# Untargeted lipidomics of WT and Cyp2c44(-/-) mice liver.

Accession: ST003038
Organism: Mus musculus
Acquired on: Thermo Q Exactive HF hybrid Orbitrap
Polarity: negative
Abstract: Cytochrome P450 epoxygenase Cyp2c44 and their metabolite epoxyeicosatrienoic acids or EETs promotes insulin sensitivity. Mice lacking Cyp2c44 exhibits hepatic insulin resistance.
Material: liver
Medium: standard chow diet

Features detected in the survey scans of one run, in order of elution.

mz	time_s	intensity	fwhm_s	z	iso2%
531.2878	271	1.0e5	5	-	-
556.2990	271	1.0e5	5	-	-
441.3227	273	4.5e5	33	1	-
313.2756	273	2.3e5	9	-	-
480.3332	273	1.9e5	5	-	-
527.3583	273	1.6e5	24	-	-
407.2924	273	1.5e5	6	-	-
458.2365	273	9.8e4	6	-	-
552.3319	274	2.4e5	7	-	-
322.2476	274	1.7e5	8	-	-
614.3463	275	1.0e6	6	1	-
471.3487	275	4.4e5	5	1	-
341.2704	275	2.7e5	7	-	-
542.3478	276	1.6e5	6	-	-
297.2443	277	1.1e6	9	1	-
496.2688	277	7.5e5	7	1	-
313.2395	277	4.9e5	12	1	-
499.3651	277	1.7e5	48	-	-
434.2375	279	6.4e5	6	1	-
528.2738	279	4.2e5	6	1	-
345.2443	279	3.6e5	7	1	-
301.2180	279	1.7e5	6	-	-
387.2164	279	1.0e5	5	-	-
355.2040	279	9.8e4	5	-	-
317.2130	280	5.1e5	7	1	-
544.2665	280	4.0e5	6	1	-
371.2598	280	3.0e5	11	1	-
392.2927	280	2.3e5	7	1	-
648.3523	280	1.6e5	9	1	-
323.0970	280	1.2e5	5	-	-
223.1707	280	1.1e5	6	-	-
567.3900	280	1.0e5	79	-	-
456.3337	281	9.7e5	6	1	-
293.2129	282	8.4e5	7	1	-
411.2161	282	1.5e5	5	-	-
379.2057	282	1.2e5	5	-	-
457.2239	282	1.0e5	5	-	-
438.2633	283	9.2e5	6	1	-
341.2132	283	5.9e5	6	1	-
257.2126	283	2.6e5	8	-	-
658.3344	283	2.1e5	6	-	-
406.2734	283	1.7e5	6	-	-
580.3179	283	1.2e5	5	-	-
347.2599	284	7.8e5	5	1	-
493.2970	284	2.0e5	6	-	-
668.3787	284	1.0e5	6	-	-
614.3469	287	8.4e5	5	1	-
662.3681	287	1.4e5	11	1	-
461.2680	287	1.4e5	7	-	-
299.2601	288	3.6e5	20	1	-
248.9608	288	1.2e5	25	-	-
580.2897	288	1.2e5	10	-	-
560.2992	288	9.8e4	9	-	-
339.2009	289	1.0e6	7	1	-
469.3334	291	8.5e5	6	1	-
269.2127	291	7.9e5	7	1	-
597.3052	291	7.5e5	7	1	-
323.2602	291	6.0e5	7	1	-
640.3637	291	2.2e5	5	-	-
522.2845	292	2.7e5	7	1	-
669.3249	292	1.6e5	8	1	-
653.3028	292	1.1e5	5	-	-
680.3426	292	1.0e5	17	-	-
570.2815	292	9.9e4	5	-	-
445.2730	293	1.3e5	10	-	-
509.2891	294	9.2e5	6	1	-
381.3020	294	5.0e5	7	1	-
321.2444	294	2.2e5	13	-	-
325.2757	294	1.5e5	9	-	-
225.0132	294	1.3e5	26	-	-
526.2948	295	1.3e6	6	1	-
337.2066	295	1.8e5	5	-	-
752.4000	295	1.2e5	23	1	-
374.3284	295	9.8e4	5	-	-
483.2738	296	6.0e5	6	1	-
373.2754	296	3.8e5	6	1	-
479.3384	296	1.9e5	7	1	-
464.2786	298	1.2e6	7	1	-
271.2282	298	4.5e5	7	1	-
490.2966	298	1.9e5	5	-	-
714.3843	298	1.4e5	12	1	-
373.1663	298	1.4e5	5	-	-
480.2738	299	9.3e5	5	1	-
590.3106	299	8.3e5	8	1	-
608.3188	299	6.6e5	7	1	-
1035.6647	299	6.1e5	5	1	-
264.1608	299	4.4e5	20	1	-
480.3099	299	3.6e5	6	1	-
347.2599	299	3.5e5	11	1	-
530.3032	299	2.8e5	6	-	-
384.2554	299	2.7e5	5	1	-
614.3459	299	2.3e5	5	-	-
418.3085	299	1.7e5	6	-	-
393.3019	299	1.5e5	7	-	-
728.3997	299	1.2e5	5	-	-
451.3438	301	3.9e5	9	1	-
550.3522	301	2.1e5	5	1	-
535.2949	301	1.1e5	8	1	-
1042.5002	301	1.1e5	26	1	-
784.4267	302	4.5e5	9	1	-
798.4428	302	3.8e5	7	1	-
650.3682	302	2.1e5	8	1	-
626.3316	302	1.9e5	8	1	-
664.3472	302	1.7e5	14	1	-
494.2894	302	1.7e5	5	-	-
299.0966	304	2.2e5	5	-	-
450.2634	304	2.2e5	7	-	-
444.3337	304	1.9e5	5	-	-
539.3217	304	1.7e5	14	-	-
648.3523	304	1.1e5	6	-	-
611.4164	304	1.0e5	72	-	-
339.2007	305	3.2e5	6	-	-
371.2600	305	1.2e5	6	-	-
654.3631	305	1.2e5	5	-	-
532.3051	306	8.5e5	6	1	-
526.2946	306	5.9e5	6	1	-
664.3836	306	2.5e5	6	1	-
423.3488	306	1.8e5	12	-	-
582.3053	306	1.3e5	10	-	-
734.3894	306	1.2e5	11	-	-
407.3171	306	1.0e5	8	-	-
954.4472	307	2.1e5	21	-	-
748.4051	307	1.2e5	11	-	-
616.3619	308	5.9e5	5	-	-
520.2662	308	2.6e5	5	-	-
509.2892	308	2.4e5	6	-	-
768.3952	308	2.2e5	12	1	-
337.2758	308	1.5e5	15	-	-
511.3270	308	1.3e5	10	-	-
670.3582	308	1.0e5	16	-	-
696.3732	310	8.6e5	7	1	15
383.2811	310	4.0e5	12	1	-
680.3782	310	2.4e5	8	1	-
890.4669	310	2.4e5	12	1	-
380.2813	310	2.2e5	5	-	-
409.2367	310	1.8e5	7	-	-
710.3902	310	1.7e5	7	1	-
978.5203	310	1.3e5	17	1	-
573.3898	311	1.3e6	6	-	-
594.3410	311	1.1e6	5	1	-
506.2890	311	4.5e5	5	-	-
634.3343	311	4.3e5	5	-	-
616.3257	311	2.6e5	6	-	-
923.4612	311	1.7e5	15	1	-
684.3754	311	1.6e5	11	1	-
572.3838	311	1.4e5	5	-	-
1011.5145	311	1.3e5	14	-	-
694.3939	311	1.2e5	5	1	-
955.4508	311	1.1e5	19	-	-
416.2808	312	8.4e5	4	-	-
506.3244	312	2.8e5	4	-	-
455.3743	312	2.1e5	17	-	-
437.3282	312	1.8e5	13	-	-
678.3616	312	1.4e5	5	-	-
625.4319	312	1.2e5	21	-	-
553.4117	312	1.1e5	18	-	-
409.3327	312	1.0e5	18	-	-
319.2283	313	5.4e5	5	-	-
608.3548	313	3.9e5	4	-	-
532.3007	315	6.5e5	6	-	-
538.2174	315	6.0e5	6	-	-
544.4808	315	5.7e5	5	-	-
258.9161	315	3.7e5	5	-	-
1103.6497	315	3.3e5	6	1	-
1025.6357	315	3.1e5	5	-	-
510.2843	315	2.9e5	7	-	-
584.3555	315	2.9e5	5	-	-
258.9249	315	2.8e5	5	-	-
604.3267	315	1.8e5	6	-	-
259.1674	315	1.7e5	4	-	-
582.3405	315	1.5e5	6	-	-
513.3811	315	1.3e5	24	-	-
526.3831	315	1.1e5	34	-	-
336.2552	316	4.2e5	5	-	-
968.6176	316	4.1e5	4	-	-
432.3335	317	5.3e5	5	-	-
540.4353	317	2.6e5	5	-	-
624.2915	317	1.9e5	9	-	-
557.3211	317	1.6e5	9	-	-
555.4249	317	1.1e5	12	-	-
345.2440	318	1.4e6	4	-	-
656.3785	318	1.1e6	5	1	-
552.2939	318	8.3e5	4	-	-
395.3169	318	7.7e5	9	1	-
1119.6851	318	5.1e5	6	1	-
704.3789	318	1.5e5	17	-	-
271.1916	318	1.4e5	8	-	-
470.3572	318	1.3e5	5	-	-
583.4581	318	1.3e5	10	-	-
275.2020	319	1.2e6	5	-	-
413.3280	319	5.1e5	6	-	-
497.3856	319	3.8e5	5	-	-
467.3386	319	3.1e5	7	-	-
722.3903	319	2.6e5	6	-	-
511.3648	319	2.1e5	56	-	-
399.3489	319	1.7e5	6	-	-
736.4046	319	1.4e5	5	-	-
482.3578	319	1.1e5	5	-	-
483.3329	319	1.1e5	19	-	-
407.3171	321	9.5e5	6	1	-
439.3428	321	7.2e5	13	1	-
922.4579	321	5.8e5	20	1	-
341.3066	321	4.5e5	6	-	-
628.3481	321	4.0e5	5	-	-
285.2439	321	2.2e5	6	-	-
718.3939	321	2.1e5	8	-	-
590.3109	321	1.8e5	7	-	-
954.4470	321	1.4e5	12	1	-
706.3947	321	1.2e5	11	-	-
726.4206	322	1.4e6	6	1	-
931.5808	322	7.5e5	3	-	-
1031.6323	322	4.8e5	5	1	-
524.2994	322	4.3e5	5	-	-
1010.5106	322	3.2e5	16	1	-
487.2917	322	1.0e5	5	-	-
454.6782	323	1.3e6	6	-	-
845.4681	323	1.0e6	6	1	24
520.2656	323	8.2e5	7	1	-
891.4715	323	3.6e5	7	1	-
450.8938	323	3.4e5	4	-	-
392.2809	323	2.8e5	4	-	-
552.2052	323	2.6e5	4	-	-
1400.8942	323	2.5e5	5	-	-
469.2814	323	1.7e5	6	-	-
906.4618	323	1.3e5	15	-	-
255.2326	324	4.4e5	8	-	-
566.2752	324	3.5e5	7	-	-
300.9609	324	2.3e5	15	-	-
371.3169	324	2.1e5	4	-	-
634.3728	324	1.8e5	7	-	-
415.2705	324	1.3e5	14	-	-
493.3544	324	1.0e5	17	-	-
640.3459	324	9.8e4	11	-	-
225.1134	324	9.7e4	25	-	-
458.3488	325	1.2e6	5	1	-
572.3834	325	9.3e5	6	-	-
452.3079	325	9.2e5	7	-	-
1426.9139	325	6.7e5	6	1	-
1094.7396	325	3.8e5	5	-	-
1045.6464	325	2.8e5	6	1	-
989.5851	325	2.5e5	5	1	-
427.3069	325	2.4e5	7	-	-
732.4097	325	1.7e5	10	-	-
548.2994	325	1.1e5	5	-	-
592.3618	326	1.4e6	5	1	-
506.3251	326	7.1e5	5	1	-
568.3257	326	5.0e5	6	-	-
556.3171	326	4.7e5	7	-	-
319.2283	326	4.5e5	6	-	-
466.2934	326	3.6e5	7	1	-
540.2949	326	2.9e5	5	-	-
648.3513	326	1.6e5	12	-	-
720.4099	326	1.3e5	23	-	-
924.4662	326	9.9e4	19	-	-
554.3093	328	1.3e6	7	1	-
528.3099	328	1.1e6	6	1	-
634.3342	328	5.5e5	6	1	-
1057.6489	328	2.9e5	5	1	-
682.3935	328	2.5e5	8	-	-
438.3669	328	9.8e4	12	-	-
650.3675	329	1.0e6	7	1	-
684.4094	329	4.1e5	21	1	-
668.3784	329	3.2e5	6	1	-
531.3479	329	2.6e5	5	-	-
630.3415	329	1.8e5	9	-	-
948.4739	329	1.7e5	23	-	-
632.3572	329	1.6e5	14	-	-
592.3258	330	2.7e5	6	-	-
698.4253	330	2.6e5	14	1	-
696.4093	330	1.4e5	7	-	-
660.3526	330	1.1e5	12	-	-
257.2125	330	9.9e4	6	-	-
423.3486	331	5.9e5	6	1	-
564.3311	331	5.5e5	6	-	-
676.3836	331	3.8e5	5	1	-
738.4211	331	3.3e5	6	-	-
597.3608	331	2.5e5	21	-	-
618.3411	331	1.7e5	9	-	-
802.4521	331	1.4e5	23	-	-
458.2744	332	4.6e5	5	-	-
350.2708	332	4.5e5	5	-	-
484.3307	332	3.1e5	5	-	-
857.4282	332	2.9e5	6	-	-
620.3574	332	2.1e5	8	1	-
534.2850	332	1.6e5	6	-	-
362.1550	332	1.2e5	13	-	-
814.4518	332	1.0e5	5	-	-
550.3160	333	8.3e5	9	1	-
931.5818	333	5.6e5	7	1	-
504.3102	335	8.7e5	5	1	-
546.2816	335	8.0e5	7	1	-
480.9028	335	6.3e5	5	-	-
421.3333	335	4.2e5	8	1	-
321.2442	335	3.8e5	6	-	-
999.6437	335	2.6e5	7	1	-
592.2890	335	2.3e5	5	-	-
979.5783	335	2.0e5	5	-	-
578.2179	335	1.4e5	5	-	-
562.2546	335	1.3e5	6	-	-
425.2908	335	1.1e5	5	-	-
584.3569	336	1.2e6	5	1	-
599.3205	336	1.0e6	6	1	-
594.3420	336	3.2e5	8	1	-
769.3780	336	2.1e5	5	-	-
325.2181	337	1.2e6	5	1	-
666.3627	337	9.9e5	8	1	-
524.3364	337	9.0e5	6	1	-
353.3068	337	7.8e5	6	-	-
580.3263	337	6.5e5	7	1	-
492.3101	337	1.9e5	11	-	-
642.3403	337	1.8e5	9	-	-
928.5213	337	1.1e5	17	-	-
634.3719	337	1.0e5	6	-	-
874.5130	337	9.9e4	13	-	-
652.3832	338	1.0e6	6	1	-
845.4665	338	3.3e5	7	-	-
588.3314	338	2.4e5	13	-	-
525.3061	338	1.0e5	6	-	-
557.3631	339	4.7e5	5	-	-
668.3788	339	3.7e5	7	1	-
251.2020	339	3.2e5	5	-	-
726.3971	339	1.2e5	6	-	-
676.4199	340	3.1e5	7	-	-
930.5378	340	2.9e5	46	1	-
778.4522	340	1.9e5	5	1	-
714.3990	340	1.7e5	8	-	-
979.5241	340	1.2e5	23	-	-
666.3978	342	1.0e6	6	1	-
680.3779	342	4.3e5	8	1	-
622.3352	342	1.9e5	5	-	-
690.3991	343	1.3e6	10	1	-
496.3051	343	3.8e5	6	-	-
414.3023	344	1.1e6	3	-	-
576.3309	344	1.0e6	8	1	-
411.3490	344	1.0e6	7	1	-
483.3697	344	8.3e5	6	1	-
439.3436	344	7.6e5	6	1	-
539.3962	344	7.5e5	6	1	-
355.3226	344	6.9e5	7	-	-
596.3570	344	6.9e5	22	-	-
469.3541	344	6.8e5	6	1	-
423.3490	344	6.1e5	6	-	-
541.4122	344	6.1e5	7	1	-
525.3815	344	6.1e5	6	1	-
602.3465	344	5.8e5	4	-	-
583.4216	344	5.6e5	6	1	-
425.3282	344	5.6e5	6	-	-
451.3437	344	5.3e5	10	-	-
385.2607	344	5.1e5	4	-	-
713.3528	344	5.0e5	4	-	-
495.3701	344	4.9e5	6	-	-
311.2237	344	4.9e5	7	-	-
485.3857	344	4.8e5	6	-	-
368.2808	344	4.7e5	3	-	-
479.3746	344	4.6e5	7	-	-
569.4066	344	4.4e5	6	-	-
586.3156	344	4.3e5	4	-	-
446.1409	344	4.2e5	7	-	-
664.4191	344	4.2e5	4	-	-
467.3381	344	4.1e5	6	-	-
637.4685	344	3.8e5	6	-	-
471.3702	344	3.8e5	10	-	-
361.1516	344	3.7e5	7	-	-
435.2767	344	3.7e5	4	-	-
441.3229	344	3.6e5	6	-	-
415.1984	344	3.4e5	6	-	-
655.4791	344	3.4e5	6	-	-
507.4054	344	3.3e5	6	-	-
551.3964	344	3.2e5	6	-	-
596.3213	344	3.1e5	10	-	-
389.2835	344	3.1e5	7	-	-
431.1929	344	3.1e5	7	-	-
503.3156	344	3.0e5	4	-	-
625.4318	344	3.0e5	7	-	-
347.1719	344	2.8e5	6	-	-
367.2862	344	2.7e5	8	-	-
269.1033	344	2.6e5	7	-	-
453.3961	344	2.6e5	7	-	-
599.4163	344	2.6e5	9	-	-
385.2967	344	2.5e5	7	-	-
447.2245	344	2.4e5	6	-	-
241.0721	344	2.4e5	7	-	-
369.2655	344	2.3e5	6	-	-
497.3113	344	2.2e5	6	-	-
391.1626	344	2.2e5	7	-	-
371.2807	344	2.2e5	7	-	-
543.4276	344	2.1e5	6	-	-
567.3906	344	2.0e5	7	-	-
669.4579	344	2.0e5	8	-	-
683.4736	344	2.0e5	6	-	-
637.4325	344	1.9e5	17	-	-
355.1413	344	1.9e5	8	-	-
415.2345	344	1.9e5	21	-	-
359.2078	344	1.8e5	11	-	-
517.2668	344	1.8e5	7	-	-
571.4230	344	1.8e5	7	-	-
597.4022	344	1.7e5	8	-	-
443.2297	344	1.7e5	9	-	-
744.4099	344	1.6e5	15	-	-
671.4731	344	1.5e5	8	-	-
